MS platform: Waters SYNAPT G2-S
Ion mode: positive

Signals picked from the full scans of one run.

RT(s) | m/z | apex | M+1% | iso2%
510 | 283.228 | 2.4e2 | - | -
510 | 101.509 | 2.0e2 | - | -
510 | 577.249 | 1.7e2 | - | -
513 | 194.118 | 9.2e2 | - | -
513 | 287.198 | 7.5e2 | - | -
513 | 102.955 | 6.5e2 | - | -
513 | 293.209 | 5.0e2 | - | -
513 | 179.066 | 4.9e2 | - | -
513 | 182.962 | 3.4e2 | - | -
513 | 176.119 | 2.4e2 | - | -
517 | 263.198 | 1.5e3 | - | -
517 | 150.103 | 3.5e2 | - | -
517 | 221.162 | 2.3e2 | - | -
521 | 133.064 | 1.5e3 | - | -
521 | 105.035 | 8.4e2 | - | -
521 | 125.091 | 2.8e2 | - | -
521 | 137.108 | 2.5e2 | - | -
525 | 269.209 | 1.6e3 | - | -
525 | 313.235 | 1.1e3 | - | -
525 | 165.992 | 8.8e2 | - | -
529 | 421.232 | 1.4e3 | - | -
529 | 535.328 | 1.2e3 | - | -
529 | 279.194 | 5.9e2 | - | -
533 | 149.024 | 1.8e3 | - | -
533 | 277.214 | 1.8e3 | - | -
533 | 491.303 | 1.2e3 | - | -
533 | 243.885 | 7.1e2 | - | -
533 | 167.987 | 5.3e2 | - | -
533 | 318.121 | 4.5e2 | - | -
533 | 235.206 | 3.6e2 | - | -
538 | 647.367 | 1.4e3 | - | -
538 | 669.378 | 1.1e3 | - | -
538 | 245.880 | 3.9e2 | - | -
538 | 279.232 | 3.7e2 | - | -
541 | 537.303 | 1.5e3 | - | -
541 | 100.511 | 7.8e2 | - | -
541 | 508.382 | 7.6e2 | - | -
545 | 327.251 | 1.8e3 | - | -
545 | 398.241 | 6.4e2 | - | -
549 | 291.230 | 1.7e3 | - | -
549 | 550.431 | 1.6e3 | 34 | -
553 | 619.437 | 1.6e3 | - | -
553 | 321.240 | 1.4e3 | - | -
553 | 174.091 | 5.2e2 | - | -
553 | 193.132 | 4.0e2 | - | -
558 | 349.237 | 5.4e2 | - | -
558 | 663.465 | 5.3e2 | - | -
558 | 511.330 | 4.0e2 | - | -
561 | 305.245 | 1.3e3 | - | -
561 | 343.222 | 4.7e2 | - | -
561 | 194.116 | 3.8e2 | - | -
561 | 400.216 | 3.2e2 | - | -
561 | 178.123 | 2.7e2 | - | -
566 | 327.100 | 1.8e3 | - | -
566 | 343.131 | 1.5e3 | - | -
566 | 487.359 | 1.3e3 | - | -
566 | 677.482 | 1.1e3 | - | -
566 | 622.470 | 8.4e2 | 50 | -
566 | 367.245 | 7.5e2 | - | -
566 | 492.300 | 7.0e2 | - | -
566 | 195.124 | 6.0e2 | - | -
566 | 633.454 | 4.8e2 | - | -
566 | 343.073 | 4.6e2 | - | -
566 | 362.760 | 2.7e2 | - | -
566 | 665.301 | 2.1e2 | - | -
569 | 220.112 | 7.3e2 | - | -
569 | 414.269 | 6.9e2 | - | -
569 | 684.200 | 6.3e2 | 70 | 64
569 | 707.129 | 4.9e2 | - | -
569 | 157.084 | 3.7e2 | - | -
569 | 153.067 | 3.1e2 | - | -
569 | 202.132 | 3.0e2 | - | -
569 | 100.512 | 3.0e2 | - | -
569 | 138.056 | 2.7e2 | - | -
573 | 443.334 | 1.7e3 | 25 | -
573 | 389.207 | 1.7e3 | - | -
573 | 114.067 | 1.2e3 | - | -
573 | 445.169 | 8.8e2 | - | -
573 | 319.260 | 8.0e2 | - | -
573 | 705.131 | 7.7e2 | - | -
573 | 359.103 | 7.6e2 | - | -
573 | 247.165 | 6.0e2 | - | -
573 | 706.130 | 5.9e2 | - | -
573 | 300.789 | 5.8e2 | - | -
573 | 255.120 | 4.8e2 | - | -
573 | 285.131 | 4.6e2 | - | -
573 | 104.071 | 3.7e2 | - | -
573 | 609.260 | 3.6e2 | - | -
573 | 509.198 | 3.6e2 | - | -
573 | 160.097 | 3.3e2 | - | -
573 | 221.114 | 3.2e2 | - | -
573 | 200.184 | 3.0e2 | - | -
578 | 383.277 | 1.4e3 | - | -
578 | 284.815 | 7.0e2 | - | -
578 | 398.238 | 4.7e2 | - | -
578 | 467.295 | 4.1e2 | - | -
578 | 577.246 | 4.1e2 | - | -
578 | 489.193 | 3.9e2 | - | -
578 | 168.113 | 3.7e2 | - | -
578 | 181.097 | 3.4e2 | - | -
